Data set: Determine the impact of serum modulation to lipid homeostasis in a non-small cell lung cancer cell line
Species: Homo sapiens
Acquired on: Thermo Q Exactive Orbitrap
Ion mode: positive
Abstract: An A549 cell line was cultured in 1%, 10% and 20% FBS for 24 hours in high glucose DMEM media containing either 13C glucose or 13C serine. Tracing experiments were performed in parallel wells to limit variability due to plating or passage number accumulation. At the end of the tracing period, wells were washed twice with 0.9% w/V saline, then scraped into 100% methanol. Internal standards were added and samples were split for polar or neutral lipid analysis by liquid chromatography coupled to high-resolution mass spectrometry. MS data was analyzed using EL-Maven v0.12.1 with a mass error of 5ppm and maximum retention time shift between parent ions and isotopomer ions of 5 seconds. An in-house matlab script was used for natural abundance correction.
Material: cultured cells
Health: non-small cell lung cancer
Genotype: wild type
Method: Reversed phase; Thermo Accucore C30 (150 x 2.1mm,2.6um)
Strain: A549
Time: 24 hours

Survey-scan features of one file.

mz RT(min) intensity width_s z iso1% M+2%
301.058 21.55 6.3e4 83 - - -
800.715 21.56 1.5e5 5 1 45 -
549.415 21.56 8.6e4 85 - - -
788.479 21.56 6.5e4 5 - - -
262.164 21.57 6.2e4 13 - - -
836.236 21.57 1.2e5 56 - - -
1290.403 21.57 1.1e5 5 1 112 -
644.493 21.57 8.1e4 177 - - -
554.551 21.58 1.0e5 12 - - -
437.221 21.58 6.2e4 66 - - -
896.296 21.59 7.1e4 127 - - -
618.326 21.59 6.1e4 14 - - -
332.221 21.59 6.0e4 5 - - -
543.339 21.60 6.4e4 10 - - -
801.657 21.61 1.0e5 8 - - -
673.493 21.61 6.4e4 21 - - -
1174.329 21.62 1.5e5 5 - - -
812.697 21.62 6.5e4 15 - - -
824.734 21.63 8.2e4 10 - - -
790.836 21.64 2.0e5 9 1 67 -
226.042 21.64 7.0e4 145 - - -
974.795 21.64 6.8e4 4 2 98 -
491.374 21.65 7.2e4 53 - - -
554.533 21.66 1.5e5 141 - - -
652.660 21.67 8.0e4 6 - - -
349.205 21.67 6.3e4 5 - - -
586.539 21.68 7.5e4 35 - - -
901.736 21.69 6.4e4 12 - - -
696.686 21.70 8.6e4 12 - - -
538.508 21.70 8.0e4 83 - - -
531.525 21.71 1.3e5 22 - - -
600.432 21.71 6.9e4 54 - - -
281.153 21.71 6.0e4 8 - - -
1211.338 21.74 1.1e5 6 - - -
505.496 21.75 1.2e5 74 - - -
555.536 21.75 6.5e4 11 - - -
521.326 21.75 6.0e4 19 - - -
1211.839 21.76 2.8e5 5 2 193 -
910.261 21.76 6.3e4 6 - - -
1011.304 21.78 9.8e4 5 2 74 -
906.921 21.78 7.0e4 11 - - -
1364.423 21.79 9.3e4 5 1 107 -
1368.421 21.80 6.1e4 7 - - -
898.727 21.81 6.6e4 19 - - -
843.732 21.83 6.8e4 14 - - -
401.268 21.83 6.3e4 85 - - -
311.294 21.84 1.9e5 8 - - -
612.592 21.86 1.5e5 8 1 41 -
562.577 21.86 8.3e4 27 - - -
908.790 21.87 7.7e4 8 - - -
619.596 21.87 7.3e4 49 - - -
363.252 21.87 6.7e4 45 - - -
283.263 21.88 1.6e5 8 - - -
1248.346 21.88 1.2e5 5 2 180 -
1378.325 21.88 7.6e4 169 - - -
760.464 21.88 6.5e4 8 - - -
340.348 21.88 6.4e4 56 - - -
316.227 21.91 7.9e4 170 - - -
311.146 21.91 6.2e4 41 - - -
561.572 21.92 2.1e5 29 - - -
969.763 21.92 8.2e4 8 1 73 -
262.164 21.92 6.1e4 25 - - -
717.599 21.93 1.1e5 8 1 59 -
543.339 21.93 6.4e4 28 - - -
882.733 21.96 2.3e5 6 - - -
596.379 21.96 6.1e4 10 - - -
710.701 21.96 6.0e4 8 - - -
883.737 21.99 1.6e5 6 - - -
862.894 21.99 1.0e5 12 1 57 -
642.602 21.99 6.6e4 42 - - -
1285.357 22.00 9.2e4 4 2 241 -
600.556 22.03 9.4e4 25 - - -
1085.324 22.06 6.9e4 6 2 126 -
334.185 22.10 6.7e4 106 - - -
541.793 22.10 6.1e4 12 - - -
1322.367 22.12 8.9e4 5 2 210 -
925.270 22.12 6.3e4 53 - - -
545.540 22.13 9.9e4 18 - - -
673.492 22.14 6.0e4 15 - - -
486.456 22.16 8.7e4 5 - - -
389.250 22.16 6.0e4 41 - - -
736.646 22.17 2.3e5 5 1 47 -
1355.368 22.17 8.9e4 16 - - -
512.472 22.18 1.6e5 5 - - -
832.883 22.18 1.4e5 9 1 75 -
756.700 22.18 8.6e4 5 - - -
390.222 22.18 6.6e4 8 - - -
785.738 22.19 2.4e5 6 1 58 -
778.635 22.19 8.9e4 4 - - -
500.472 22.19 6.7e4 5 - - -
447.116 22.19 6.5e4 56 - - -
631.193 22.20 6.4e4 65 - - -
870.736 22.20 6.2e4 4 - - -
1122.835 22.22 7.5e4 5 2 83 -
895.749 22.23 8.8e4 8 1 60 -
607.456 22.23 6.4e4 20 - - -
1359.876 22.24 1.8e5 5 2 144 -
633.628 22.24 1.2e5 16 1 47 -
726.660 22.24 7.3e4 25 - - -
680.691 22.27 7.1e4 7 - - -
578.437 22.28 6.5e4 35 - - -
464.130 22.28 6.4e4 40 - - -
724.716 22.29 8.6e4 9 - - -
322.176 22.29 6.9e4 8 - - -
619.595 22.32 6.2e4 16 - - -
1160.343 22.32 6.2e4 5 - - -
1396.885 22.35 1.2e5 6 2 127 -
1159.344 22.35 6.0e4 4 - - -
582.563 22.42 1.1e5 146 - - -
1314.313 22.43 9.0e4 112 - - -
610.595 22.44 7.8e4 69 - - -
584.291 22.44 6.3e4 36 - - -
520.395 22.47 8.7e4 130 - - -
1292.311 22.47 8.4e4 96 - - -
745.707 22.47 6.4e4 4 - - -
1196.353 22.48 8.0e4 3 2 87 -
904.942 22.48 6.8e4 10 - - -
262.164 22.48 6.5e4 52 - - -
578.437 22.48 6.5e4 8 - - -
983.819 22.49 7.6e4 6 - - -
533.527 22.50 1.3e5 49 1 35 -
994.784 22.50 1.1e5 7 1 89 -
453.238 22.50 8.0e4 142 - - -
971.779 22.51 2.3e5 5 1 63 36
979.806 22.51 1.0e5 6 1 68 100
968.768 22.52 6.5e4 4 - - -
977.799 22.53 9.6e4 6 - - -
311.294 22.54 1.6e5 8 - - -
745.631 22.54 1.4e5 9 - - -
617.547 22.55 1.8e5 8 1 48 -
491.373 22.56 7.1e4 53 - - -
559.557 22.57 8.7e4 23 - - -
640.622 22.57 8.2e4 8 - - -
766.690 22.57 8.2e4 9 - - -
746.634 22.57 7.2e4 8 - - -
277.082 22.58 6.8e4 84 - - -
1356.322 22.59 6.3e4 6 - - -
849.633 22.59 6.1e4 25 - - -
870.739 22.60 9.9e4 7 1 64 -
866.780 22.60 7.2e4 13 - - -
578.437 22.60 6.4e4 16 - - -
589.602 22.61 1.4e5 30 1 53 -
1233.863 22.61 7.3e4 4 2 84 -
628.373 22.62 8.5e4 6 - - -
541.793 22.63 6.4e4 9 - - -
353.265 22.64 6.5e4 51 - - -
365.105 22.66 1.3e5 405 - - -
792.707 22.66 8.9e4 14 - - -
631.192 22.66 6.5e4 25 - - -
249.184 22.68 7.5e4 170 - - -
874.930 22.69 7.9e4 18 - - -
597.222 22.69 7.0e4 70 - - -
543.339 22.69 6.8e4 12 - - -
366.248 22.70 6.1e4 16 - - -
996.800 22.71 1.0e5 5 - - -
875.934 22.71 7.5e4 7 - - -
999.810 22.72 2.3e5 7 1 66 39
1250.300 22.72 7.2e4 84 - - -
268.263 22.72 7.1e4 117 - - -
973.795 22.73 2.1e5 6 1 65 42
970.785 22.73 9.6e4 8 - - -
981.822 22.74 8.6e4 5 - - -
596.290 22.74 7.3e4 145 - - -
1270.871 22.74 6.4e4 2 2 94 -
446.119 22.75 8.1e4 236 - - -
540.503 22.76 1.6e5 6 1 38 -
806.668 22.76 1.2e5 6 - - -
784.732 22.76 1.1e5 7 - - -
267.089 22.76 7.0e4 94 - - -
600.432 22.76 6.4e4 47 - - -
464.130 22.76 6.4e4 3 - - -
892.540 22.76 6.4e4 110 - - -
971.787 22.76 6.2e4 6 - - -
920.769 22.77 1.9e5 11 1 78 40
933.813 22.77 8.9e4 12 - - -
380.264 22.77 7.3e4 178 - - -
628.586 22.77 7.0e4 9 - - -
584.291 22.77 6.5e4 43 - - -
983.829 22.77 6.4e4 5 - - -
301.216 22.78 7.3e4 109 - - -
929.737 22.78 7.1e4 6 - - -
929.799 22.79 7.9e4 13 1 77 -
935.822 22.79 7.2e4 12 - - -
931.806 22.80 1.3e5 12 1 47 -
902.719 22.80 8.3e4 5 - - -
887.803 22.80 6.3e4 6 - - -
426.306 22.80 6.1e4 75 - - -
905.791 22.81 2.4e5 8 1 60 108
909.804 22.81 1.6e5 8 1 54 51
901.778 22.81 1.4e5 9 1 69 -
885.672 22.81 1.3e5 6 1 71 -
879.774 22.81 1.1e5 5 - - -
928.734 22.81 9.9e4 8 - - -
871.746 22.81 8.7e4 7 1 69 -
878.771 22.81 7.4e4 4 - - -
894.754 22.82 2.0e5 9 1 62 -
903.784 22.82 1.9e5 8 1 71 -
754.691 22.82 1.9e5 8 1 53 -
881.779 22.82 1.1e5 6 1 59 100
908.748 22.82 9.4e4 6 - - -
390.110 22.82 6.8e4 88 - - -
570.420 22.82 6.3e4 6 - - -
885.794 22.82 6.3e4 5 - - -
686.181 22.82 6.2e4 4 - - -
896.767 22.83 1.2e5 6 - - -
1314.314 22.83 9.0e4 23 - - -
925.270 22.83 6.4e4 55 - - -
863.691 22.83 6.2e4 5 - - -
877.767 22.84 7.9e4 5 - - -
852.248 22.84 6.2e4 15 - - -
1025.825 22.86 8.2e4 7 1 97 -
1027.833 22.87 1.1e5 6 1 61 -
996.797 22.87 6.0e4 4 - - -
946.784 22.88 8.4e4 8 - - -
1000.815 22.89 9.4e4 8 - - -
949.795 22.90 2.0e5 10 1 68 -
701.603 22.90 6.1e4 20 - - -
752.748 22.91 8.0e4 6 - - -
543.339 22.91 7.0e4 32 - - -
464.130 22.91 6.2e4 11 - - -
708.722 22.92 6.8e4 6 - - -
1002.821 22.93 6.0e4 7 - - -
285.148 22.94 6.3e4 90 - - -
573.569 22.94 6.1e4 11 - - -
541.793 22.95 6.2e4 25 - - -
460.275 22.97 8.4e4 259 - - -
283.030 22.97 6.3e4 110 - - -
281.153 22.97 6.0e4 63 - - -
1228.298 22.99 8.0e4 143 - - -
589.588 22.99 7.1e4 77 - - -
975.809 23.00 1.0e5 9 1 78 -
496.348 23.00 6.2e4 95 - - -
661.660 23.03 7.6e4 18 - - -
1018.287 23.03 7.5e4 5 2 110 -
972.801 23.03 6.5e4 8 - - -
614.178 23.04 6.6e4 40 - - -
673.492 23.04 6.0e4 25 - - -
896.768 23.05 1.1e5 11 1 61 -
900.782 23.05 1.3e5 12 - - -
304.299 23.05 7.5e4 172 - - -
909.811 23.05 6.9e4 9 - - -
907.806 23.06 8.1e4 17 - - -
873.764 23.06 6.5e4 9 - - -
937.795 23.08 1.1e5 10 1 80 -
899.778 23.09 1.9e5 16 - - -
823.748 23.11 1.7e5 11 - - -
911.780 23.11 9.7e4 8 1 70 -
610.595 23.11 9.1e4 124 - - -
832.778 23.11 8.4e4 13 - - -
835.788 23.11 8.2e4 13 - - -
762.603 23.11 8.0e4 13 - - -
366.285 23.11 7.0e4 28 - - -
408.222 23.11 6.7e4 8 - - -
834.784 23.11 6.1e4 9 - - -
807.766 23.12 8.8e4 9 1 54 86
602.333 23.12 6.5e4 6 - - -
797.734 23.13 9.1e4 8 - - -
347.169 23.13 6.5e4 29 - - -
811.778 23.13 6.5e4 6 - - -
1001.826 23.14 1.4e5 7 1 77 71
831.775 23.14 1.2e5 11 - - -
833.782 23.14 1.1e5 11 - - -
827.761 23.14 6.3e4 10 1 84 -
824.751 23.15 1.1e5 12 1 68 -
850.766 23.15 1.1e5 16 - - -
805.759 23.15 9.2e4 8 1 60 -
803.752 23.15 7.4e4 6 - - -
926.799 23.17 1.6e5 18 - - -
935.828 23.17 8.1e4 11 - - -
998.816 23.17 6.9e4 6 - - -
829.767 23.18 1.0e5 10 1 71 -
1058.294 23.18 7.9e4 47 - - -
931.814 23.18 6.0e4 7 - - -
773.662 23.19 1.4e5 9 1 56 -
933.822 23.19 7.9e4 8 - - -
924.791 23.19 7.6e4 8 - - -
857.790 23.19 6.6e4 10 - - -
937.835 23.19 6.2e4 6 - - -
849.764 23.20 1.8e5 13 - - -
1055.795 23.20 1.5e5 6 - - -
1054.796 23.20 1.1e5 5 - - -
928.805 23.20 8.2e4 13 1 78 -
425.214 23.20 7.3e4 162 - - -
795.726 23.20 7.3e4 15 - - -
614.178 23.20 7.1e4 9 - - -
631.193 23.20 6.5e4 33 - - -
909.812 23.20 6.5e4 6 - - -
925.795 23.21 2.3e5 9 - - -
859.797 23.21 6.7e4 9 - - -
896.297 23.21 6.4e4 19 - - -
820.738 23.23 1.8e5 16 - - -
794.722 23.23 1.6e5 12 - - -
1056.796 23.23 9.9e4 6 - - -
561.560 23.24 1.1e5 74 - - -
846.753 23.25 1.6e5 13 - - -
268.978 23.25 6.2e4 11 - - -
363.252 23.25 6.1e4 72 - - -
821.741 23.27 1.1e5 17 - - -
464.130 23.27 7.4e4 15 - - -
916.978 23.28 6.6e4 11 - - -
613.163 23.28 6.5e4 36 - - -
894.810 23.28 6.4e4 8 - - -
496.348 23.28 6.0e4 13 - - -
847.756 23.29 8.1e4 17 - - -
1029.848 23.30 6.8e4 6 - - -
578.437 23.32 6.8e4 29 - - -
366.372 23.32 6.6e4 21 - - -
872.769 23.34 1.6e5 12 - - -
322.176 23.34 6.2e4 6 - - -
1091.303 23.35 8.3e4 5 - - -
277.082 23.35 6.6e4 54 - - -
389.250 23.35 6.5e4 9 - - -
618.326 23.35 6.2e4 5 - - -
342.336 23.35 6.0e4 6 - - -
875.778 23.36 1.0e5 16 1 58 -
746.520 23.36 6.3e4 87 - - -
1091.804 23.37 1.9e5 6 2 103 -
589.588 23.38 6.9e4 13 - - -
538.162 23.38 6.8e4 47 - - -
873.773 23.39 9.0e4 13 - - -
964.855 23.39 8.0e4 6 - - -
972.800 23.39 7.1e4 3 - - -
956.765 23.41 2.4e5 7 1 57 51
957.830 23.41 1.1e5 9 1 64 -
401.268 23.41 6.3e4 55 - - -
963.852 23.41 1.3e5 9 - - -
953.755 23.41 8.9e4 6 - - -
972.740 23.41 8.1e4 5 - - -
959.838 23.42 1.4e5 8 1 74 96
1003.842 23.42 6.2e4 9 - - -
979.837 23.43 1.1e5 12 1 66 -
965.860 23.43 7.9e4 7 - - -
946.726 23.43 7.8e4 6 1 64 -
311.146 23.43 7.1e4 89 - - -
944.795 23.43 6.2e4 3 - - -
930.750 23.44 2.8e5 6 1 56 35
927.740 23.44 1.4e5 6 1 68 -
938.778 23.44 1.4e5 6 1 54 98
943.855 23.44 9.4e4 8 1 73 82
617.633 23.44 9.0e4 32 - - -
936.770 23.44 8.7e4 7 1 83 -
942.790 23.44 8.3e4 6 - - -
954.758 23.44 8.1e4 8 - - -
587.588 23.44 7.1e4 3 - - -
998.287 23.44 6.8e4 47 - - -
934.765 23.44 6.4e4 4 - - -
389.250 23.44 6.2e4 22 - - -
705.581 23.45 1.8e5 8 1 57 -
683.600 23.45 1.6e5 6 - - -
947.869 23.45 7.9e4 7 - - -
863.779 23.45 7.8e4 11 - - -
837.763 23.45 6.9e4 11 - - -
835.757 23.45 6.2e4 3 - - -
1250.300 23.46 8.6e4 58 - - -
728.657 23.46 8.1e4 7 - - -
903.794 23.47 1.4e5 6 1 73 -
942.853 23.47 8.1e4 5 - - -
541.793 23.47 7.2e4 23 - - -
915.833 23.48 1.8e5 6 1 76 88
919.846 23.48 1.8e5 6 1 47 72
834.699 23.48 1.3e5 6 1 61 -
760.463 23.48 7.2e4 150 - - -
521.326 23.48 7.0e4 15 - - -
614.179 23.48 6.2e4 3 - - -
911.820 23.49 2.7e5 6 1 66 89
841.801 23.49 2.5e5 6 1 50 -
540.503 23.49 1.5e5 6 1 40 -
896.769 23.49 1.2e5 6 1 69 -
904.736 23.49 6.1e4 3 - - -
905.799 23.50 2.5e5 6 1 71 -
812.764 23.50 1.5e5 6 - - -
787.678 23.50 1.1e5 6 - - -
834.754 23.50 9.0e4 16 - - -
447.116 23.50 6.9e4 27 - - -
978.829 23.50 6.9e4 12 - - -
528.373 23.51 6.5e4 22 - - -
876.781 23.51 6.2e4 5 - - -
283.030 23.51 6.1e4 20 - - -
1128.815 23.52 2.0e5 8 - - -
343.136 23.53 6.7e4 23 - - -
334.185 23.53 6.1e4 17 - - -
520.395 23.54 6.9e4 13 - - -
464.130 23.56 7.7e4 12 - - -
437.221 23.56 6.2e4 11 - - -
808.737 23.57 9.6e4 20 1 49 -
736.753 23.61 6.5e4 3 - - -
394.197 23.62 6.9e4 6 - - -
491.373 23.62 6.6e4 17 - - -
630.331 23.63 1.6e5 231 - - -
342.336 23.63 6.1e4 15 - - -
1186.288 23.64 6.2e4 5 - - -
1228.298 23.65 7.2e4 7 - - -
280.162 23.65 6.2e4 9 - - -
958.780 23.67 9.4e4 8 1 60 -
273.184 23.67 6.6e4 176 - - -
1169.321 23.68 9.8e4 5 2 77 -
1165.324 23.68 8.6e4 6 - - -
957.838 23.68 8.2e4 9 - - -
801.694 23.68 6.4e4 7 - - -
898.785 23.69 1.3e5 12 - - -
